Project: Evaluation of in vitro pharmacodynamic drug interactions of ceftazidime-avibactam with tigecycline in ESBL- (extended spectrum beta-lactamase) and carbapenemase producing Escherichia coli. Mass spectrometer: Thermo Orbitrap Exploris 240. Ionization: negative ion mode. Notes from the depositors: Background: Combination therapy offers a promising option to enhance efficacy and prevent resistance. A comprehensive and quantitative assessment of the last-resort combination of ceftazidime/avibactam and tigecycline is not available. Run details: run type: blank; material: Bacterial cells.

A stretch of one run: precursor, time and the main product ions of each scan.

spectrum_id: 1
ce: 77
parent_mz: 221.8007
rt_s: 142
m_z: [123.9022, 221.8007]
I: [1.00, 0.13]

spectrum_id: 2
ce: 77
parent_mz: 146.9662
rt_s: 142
m_z: [45.9935, 61.9885, 105.0461]
I: [0.04, 1.00, 0.05]

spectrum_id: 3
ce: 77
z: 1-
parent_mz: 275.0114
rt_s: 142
m_z: [106.0412, 275.0113]
I: [1.00, 0.06]

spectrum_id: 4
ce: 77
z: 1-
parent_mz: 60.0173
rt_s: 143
m_z: [59.9855, 60.0173]
I: [0.01, 1.00]

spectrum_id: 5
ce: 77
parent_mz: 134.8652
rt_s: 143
m_z: [134.8378, 134.8656, 134.8931, 134.9073]
I: [0.01, 1.00, 0.01, 0.01]

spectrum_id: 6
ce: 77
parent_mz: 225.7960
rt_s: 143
m_z: [123.9022, 125.9000, 127.8976, 225.7960]
I: [0.24, 1.00, 0.27, 0.17]

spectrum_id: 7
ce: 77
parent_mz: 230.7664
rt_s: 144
m_z: [132.8680, 230.7663]
I: [1.00, 0.07]

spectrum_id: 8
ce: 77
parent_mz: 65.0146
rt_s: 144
m_z: [64.0069, 65.0146]
I: [0.06, 1.00]

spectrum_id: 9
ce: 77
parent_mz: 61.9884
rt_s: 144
m_z: [45.9935, 61.9885]
I: [0.07, 1.00]

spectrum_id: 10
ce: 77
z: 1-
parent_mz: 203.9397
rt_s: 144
m_z: [106.0412, 114.9367, 125.9002, 203.9394]
I: [1.00, 0.04, 0.05, 0.09]

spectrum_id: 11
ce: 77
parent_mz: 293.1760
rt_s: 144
m_z: [106.0411, 123.9028, 192.1157, 194.9738, 203.9404, 220.1476, 221.1549, 236.1058, 274.8828]
I: [0.27, 0.06, 0.07, 0.25, 0.04, 0.47, 1.00, 0.48, 0.12]

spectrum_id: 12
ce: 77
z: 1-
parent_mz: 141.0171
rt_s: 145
m_z: [59.0139]
I: [1.00]

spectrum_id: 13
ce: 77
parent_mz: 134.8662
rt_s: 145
m_z: [134.8296, 134.8656, 134.9079]
I: [0.01, 1.00, 0.01]

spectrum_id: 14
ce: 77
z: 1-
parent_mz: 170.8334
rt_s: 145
m_z: [62.0038, 65.0148, 89.0142, 91.9236, 170.8332]
I: [0.19, 0.25, 0.16, 0.16, 1.00]

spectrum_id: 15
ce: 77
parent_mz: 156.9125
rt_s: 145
m_z: [59.0139, 65.0148, 112.9225, 130.0416]
I: [1.00, 0.12, 0.75, 0.49]

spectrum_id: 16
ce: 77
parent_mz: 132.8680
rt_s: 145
m_z: [41.0146, 65.0145, 106.0413, 132.8681]
I: [0.01, 0.02, 0.01, 1.00]

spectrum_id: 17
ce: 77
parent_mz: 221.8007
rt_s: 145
m_z: [123.9022, 221.8010]
I: [1.00, 0.11]

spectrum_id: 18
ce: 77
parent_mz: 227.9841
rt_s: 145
m_z: [106.0412, 125.9000, 127.8976, 183.9945]
I: [1.00, 0.25, 0.24, 0.06]

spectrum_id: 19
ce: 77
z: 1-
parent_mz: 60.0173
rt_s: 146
m_z: [59.9854, 60.0173]
I: [0.01, 1.00]

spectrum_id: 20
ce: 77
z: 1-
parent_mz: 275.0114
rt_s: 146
m_z: [106.0412, 275.0117]
I: [1.00, 0.19]

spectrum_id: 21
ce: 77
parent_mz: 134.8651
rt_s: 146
m_z: [134.8299, 134.8656, 134.8933, 134.9088]
I: [0.01, 1.00, 0.01, 0.01]

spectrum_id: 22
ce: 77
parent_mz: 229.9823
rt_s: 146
m_z: [106.0412, 110.8615, 127.8980, 132.8681]
I: [1.00, 0.07, 0.14, 0.52]

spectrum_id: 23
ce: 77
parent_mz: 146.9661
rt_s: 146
m_z: [61.9885]
I: [1.00]

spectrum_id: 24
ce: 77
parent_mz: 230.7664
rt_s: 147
m_z: [132.8681, 230.7666]
I: [1.00, 0.08]

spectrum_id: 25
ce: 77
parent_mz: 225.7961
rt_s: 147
m_z: [123.9022, 125.8999, 127.8973, 225.7959]
I: [0.21, 1.00, 0.22, 0.26]

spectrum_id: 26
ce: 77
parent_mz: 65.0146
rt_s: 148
m_z: [64.0068, 65.0146]
I: [0.02, 1.00]

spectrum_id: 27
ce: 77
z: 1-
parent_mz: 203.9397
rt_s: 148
m_z: [106.0412, 123.9023, 125.9003, 195.8441, 203.9401]
I: [1.00, 0.08, 0.13, 0.05, 0.07]

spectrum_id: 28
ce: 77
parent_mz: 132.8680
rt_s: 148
m_z: [65.0146, 106.0415, 132.8681]
I: [0.01, 0.01, 1.00]

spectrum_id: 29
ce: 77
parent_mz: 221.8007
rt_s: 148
m_z: [123.9023, 221.8010]
I: [1.00, 0.10]

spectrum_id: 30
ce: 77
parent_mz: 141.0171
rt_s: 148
m_z: [59.0140]
I: [1.00]

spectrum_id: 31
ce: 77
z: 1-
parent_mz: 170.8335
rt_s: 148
m_z: [61.0428, 170.8333]
I: [0.13, 1.00]

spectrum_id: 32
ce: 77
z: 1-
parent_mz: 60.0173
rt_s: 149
m_z: [59.9855, 60.0173]
I: [0.01, 1.00]

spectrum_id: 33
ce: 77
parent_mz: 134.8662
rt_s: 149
m_z: [134.8380, 134.8656, 134.8933]
I: [0.01, 1.00, 0.01]

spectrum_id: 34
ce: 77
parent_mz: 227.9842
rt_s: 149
m_z: [106.0412, 125.9000, 127.8977, 143.9642, 183.9942]
I: [1.00, 0.38, 0.45, 0.05, 0.05]

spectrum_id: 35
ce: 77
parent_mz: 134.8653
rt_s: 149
m_z: [134.8305, 134.8656, 134.8929]
I: [0.01, 1.00, 0.01]

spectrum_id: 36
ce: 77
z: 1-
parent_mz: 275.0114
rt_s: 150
m_z: [65.0147, 106.0412, 275.0114]
I: [0.06, 1.00, 0.18]

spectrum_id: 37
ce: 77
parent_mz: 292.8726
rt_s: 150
m_z: [106.0414, 123.9021, 192.1156, 194.9739, 203.9412, 214.9131, 220.1464, 221.1551, 236.1058, 246.2758, 274.8465, 274.8812]
I: [0.26, 0.08, 0.06, 0.45, 0.05, 0.06, 0.43, 1.00, 0.66, 0.04, 0.04, 0.22]

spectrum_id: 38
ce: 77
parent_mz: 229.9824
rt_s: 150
m_z: [54.0194, 101.0097, 106.0413, 107.0895, 127.8976, 132.8679]
I: [0.09, 0.08, 1.00, 0.10, 0.10, 0.71]

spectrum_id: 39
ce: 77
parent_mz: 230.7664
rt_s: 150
m_z: [132.8681, 230.7662]
I: [1.00, 0.09]

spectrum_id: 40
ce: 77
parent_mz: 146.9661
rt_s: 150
m_z: [41.0145, 45.9934, 57.9759, 61.9885]
I: [0.04, 0.06, 0.04, 1.00]

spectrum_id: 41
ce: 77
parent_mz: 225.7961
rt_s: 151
m_z: [123.9023, 125.8999, 127.8974, 225.7961]
I: [0.25, 1.00, 0.23, 0.18]

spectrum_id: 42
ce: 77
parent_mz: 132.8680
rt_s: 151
m_z: [65.0146, 132.8681]
I: [0.01, 1.00]

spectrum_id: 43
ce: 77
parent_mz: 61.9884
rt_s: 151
m_z: [45.9936, 61.9885]
I: [0.08, 1.00]

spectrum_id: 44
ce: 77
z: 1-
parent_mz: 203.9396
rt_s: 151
m_z: [106.0412, 123.9022, 125.8998, 203.9398]
I: [1.00, 0.09, 0.11, 0.07]

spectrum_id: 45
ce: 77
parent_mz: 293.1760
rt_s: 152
m_z: [71.0140, 106.0413, 123.9023, 192.1146, 194.9736, 220.1477, 221.1546, 236.1057, 274.8820]
I: [0.05, 0.16, 0.06, 0.08, 0.30, 0.45, 1.00, 0.57, 0.13]

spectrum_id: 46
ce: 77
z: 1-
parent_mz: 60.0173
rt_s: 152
m_z: [59.0141, 59.9856, 60.0173]
I: [0.01, 0.01, 1.00]

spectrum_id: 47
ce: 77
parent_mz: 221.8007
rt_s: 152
m_z: [123.9022, 221.8003]
I: [1.00, 0.10]

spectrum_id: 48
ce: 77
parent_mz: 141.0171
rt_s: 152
m_z: [59.0139]
I: [1.00]

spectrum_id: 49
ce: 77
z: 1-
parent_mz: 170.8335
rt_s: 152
m_z: [41.8165, 43.7938, 56.9245, 62.8822, 64.4253, 170.8341]
I: [0.20, 0.19, 0.18, 0.21, 0.22, 1.00]

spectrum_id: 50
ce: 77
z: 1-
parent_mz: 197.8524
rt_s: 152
m_z: [61.9885, 95.9493, 95.9923, 188.8861]
I: [1.00, 0.07, 0.07, 0.07]

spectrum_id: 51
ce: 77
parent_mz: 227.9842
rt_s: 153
m_z: [106.0412, 125.9001, 127.8974, 183.9945]
I: [1.00, 0.33, 0.38, 0.06]

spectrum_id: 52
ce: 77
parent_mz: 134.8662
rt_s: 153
m_z: [134.8655, 134.8874, 134.8935, 134.9079, 135.0453, 135.0565]
I: [1.00, 0.01, 0.02, 0.01, 0.01, 0.01]

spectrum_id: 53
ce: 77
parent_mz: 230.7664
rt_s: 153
m_z: [132.8680, 230.7663]
I: [1.00, 0.08]

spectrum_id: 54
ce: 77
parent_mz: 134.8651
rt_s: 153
m_z: [134.8394, 134.8656, 134.8937, 135.0455]
I: [0.01, 1.00, 0.01, 0.01]

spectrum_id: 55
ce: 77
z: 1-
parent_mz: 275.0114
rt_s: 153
m_z: [61.6155, 106.0412, 275.0121]
I: [0.04, 1.00, 0.06]

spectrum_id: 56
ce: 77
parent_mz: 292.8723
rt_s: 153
m_z: [92.8948, 94.9293, 106.0415, 123.9023, 130.9204, 192.1155, 194.9738, 211.0149, 220.1469, 221.1547, 236.1055, 274.8815]
I: [0.04, 0.05, 0.24, 0.06, 0.04, 0.07, 0.30, 0.05, 0.43, 1.00, 0.59, 0.21]

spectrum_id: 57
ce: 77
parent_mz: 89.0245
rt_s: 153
m_z: [43.0191, 60.9171, 89.0244]
I: [0.52, 0.15, 1.00]

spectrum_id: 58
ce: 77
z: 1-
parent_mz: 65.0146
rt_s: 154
m_z: [50.0743, 65.0146]
I: [0.01, 1.00]

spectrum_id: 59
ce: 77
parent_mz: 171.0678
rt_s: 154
m_z: [156.1483, 171.0681]
I: [0.48, 1.00]

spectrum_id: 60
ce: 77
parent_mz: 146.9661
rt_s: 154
m_z: [61.9884]
I: [1.00]

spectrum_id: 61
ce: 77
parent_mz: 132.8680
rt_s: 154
m_z: [65.0146, 106.0414, 132.8680]
I: [0.01, 0.01, 1.00]

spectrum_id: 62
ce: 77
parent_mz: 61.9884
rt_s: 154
m_z: [45.9935, 61.9885]
I: [0.08, 1.00]

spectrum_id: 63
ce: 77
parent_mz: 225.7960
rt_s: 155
m_z: [123.9021, 125.8999, 127.8973, 225.7959]
I: [0.24, 1.00, 0.25, 0.17]

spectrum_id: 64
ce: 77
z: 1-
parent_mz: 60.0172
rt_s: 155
m_z: [59.9854, 60.0173]
I: [0.01, 1.00]

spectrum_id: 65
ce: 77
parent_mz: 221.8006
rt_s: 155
m_z: [123.9022, 221.8004]
I: [1.00, 0.12]

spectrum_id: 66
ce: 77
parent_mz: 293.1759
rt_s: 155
m_z: [71.0140, 106.0410, 123.9025, 192.1159, 194.9738, 220.1472, 221.1550, 236.1055, 274.8810]
I: [0.06, 0.22, 0.11, 0.08, 0.37, 0.48, 1.00, 0.54, 0.16]

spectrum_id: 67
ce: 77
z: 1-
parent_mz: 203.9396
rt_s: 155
m_z: [106.0412, 123.9022, 125.8999, 203.9395]
I: [1.00, 0.05, 0.06, 0.10]

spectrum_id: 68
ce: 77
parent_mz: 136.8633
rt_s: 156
m_z: [55.8054, 59.0139, 92.9774, 136.8630]
I: [0.01, 0.08, 0.04, 1.00]

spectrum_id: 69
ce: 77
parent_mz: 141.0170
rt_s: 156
m_z: [59.0139]
I: [1.00]

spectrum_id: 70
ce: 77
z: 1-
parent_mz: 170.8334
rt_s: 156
m_z: [60.8999, 65.0151, 170.8338]
I: [0.16, 0.19, 1.00]

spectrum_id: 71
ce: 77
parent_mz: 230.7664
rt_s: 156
m_z: [132.8681, 230.7669]
I: [1.00, 0.04]

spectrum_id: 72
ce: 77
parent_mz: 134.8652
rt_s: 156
m_z: [134.8380, 134.8656]
I: [0.01, 1.00]

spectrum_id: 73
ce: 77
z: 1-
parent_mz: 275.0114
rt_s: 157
m_z: [106.0412]
I: [1.00]

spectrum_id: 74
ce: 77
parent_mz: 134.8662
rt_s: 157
m_z: [134.8656, 134.8935]
I: [1.00, 0.02]
